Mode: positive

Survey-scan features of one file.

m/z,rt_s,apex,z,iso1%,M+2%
728.948,243,6.1e4,-,-,-
729.437,243,5.9e4,2,107,-
964.914,243,5.7e4,3,139,-
732.168,243,5.4e4,2,59,-
587.757,243,5.4e4,-,-,-
582.166,243,5.0e4,-,-,-
722.949,243,3.9e4,-,-,-
581.762,243,3.3e4,-,-,-
968.216,243,3.2e4,3,134,-
730.922,243,3.1e4,2,50,-
731.912,243,3.1e4,2,138,-
590.336,243,3.1e4,-,-,-
966.565,243,2.5e4,3,131,-
730.176,243,2.5e4,2,126,-
598.561,243,2.3e4,-,-,-
587.937,243,2.1e4,-,-,-
588.737,243,1.9e4,-,-,-
725.421,243,1.9e4,-,-,-
590.138,243,1.9e4,-,-,-
584.736,243,1.7e4,-,-,-
592.336,243,1.6e4,-,-,-
730.424,243,1.4e4,-,-,-
584.934,243,1.4e4,-,-,-
588.351,243,5.9e4,-,-,-
979.591,243,5.8e4,3,138,-
591.557,243,5.6e4,-,-,-
590.970,243,5.1e4,-,-,-
597.344,243,4.4e4,-,-,-
585.965,243,4.1e4,-,-,-
742.921,243,3.9e4,2,126,-
608.754,243,3.8e4,-,-,-
595.769,243,3.7e4,-,-,-
580.556,243,3.6e4,-,-,-
584.160,243,3.4e4,-,-,-
733.953,243,3.2e4,-,-,-
982.885,243,2.9e4,3,147,-
981.573,243,2.9e4,-,-,-
734.205,243,2.9e4,-,-,-
741.679,243,2.6e4,2,97,-
981.903,243,2.4e4,-,-,-
597.542,243,2.4e4,-,-,-
734.927,243,1.8e4,-,-,-
496.141,243,1.8e4,-,-,-
593.537,243,1.5e4,-,-,-
491.637,243,1.3e4,-,-,-
596.565,243,5.8e4,-,-,-
596.946,243,5.1e4,-,-,-
743.178,243,5.1e4,2,68,-
599.144,243,4.4e4,1,59,40
604.571,243,3.7e4,-,-,-
608.950,243,3.3e4,1,62,-
752.195,243,3.2e4,-,-,-
741.928,243,3.1e4,-,-,-
606.351,243,3.0e4,-,-,-
745.208,243,2.6e4,-,-,-
997.569,243,2.4e4,3,149,-
597.941,243,2.4e4,-,-,-
593.742,243,2.2e4,-,-,-
500.630,243,2.1e4,-,-,-
596.742,243,2.1e4,-,-,-
498.810,243,2.0e4,-,-,-
754.939,243,1.9e4,-,-,-
746.185,243,1.9e4,-,-,-
606.151,244,5.2e4,-,-,-
994.266,244,5.2e4,3,155,-
594.769,244,5.1e4,-,-,-
599.374,244,4.7e4,-,-,-
607.946,244,4.7e4,-,-,-
589.359,244,4.3e4,-,-,-
744.961,244,4.2e4,-,-,-
752.936,244,3.7e4,-,-,-
506.147,244,3.6e4,-,-,-
601.344,244,3.5e4,-,-,-
506.316,244,3.4e4,-,-,-
506.972,244,3.3e4,-,-,-
996.249,244,3.1e4,-,-,-
592.964,244,3.1e4,-,-,-
754.687,244,3.0e4,-,-,-
752.686,244,2.8e4,2,103,-
507.976,244,2.7e4,-,-,-
589.561,244,2.7e4,-,-,-
507.804,244,2.5e4,3,100,-
605.548,244,2.5e4,-,-,-
503.646,244,2.1e4,-,-,-
498.640,244,1.5e4,-,-,-
609.170,244,6.0e4,-,-,-
513.655,244,5.7e4,-,-,-
514.481,244,5.5e4,-,-,-
601.566,244,5.4e4,-,-,-
765.184,244,5.2e4,2,59,-
616.755,244,5.0e4,-,-,-
603.577,244,4.8e4,-,-,-
514.314,244,4.8e4,3,97,-
765.442,244,4.7e4,-,-,-
616.557,244,4.2e4,-,-,-
615.156,244,3.6e4,-,-,-
617.756,244,3.5e4,1,53,56
616.158,244,3.2e4,-,-,-
511.811,244,3.2e4,-,-,-
764.932,244,2.8e4,-,-,-
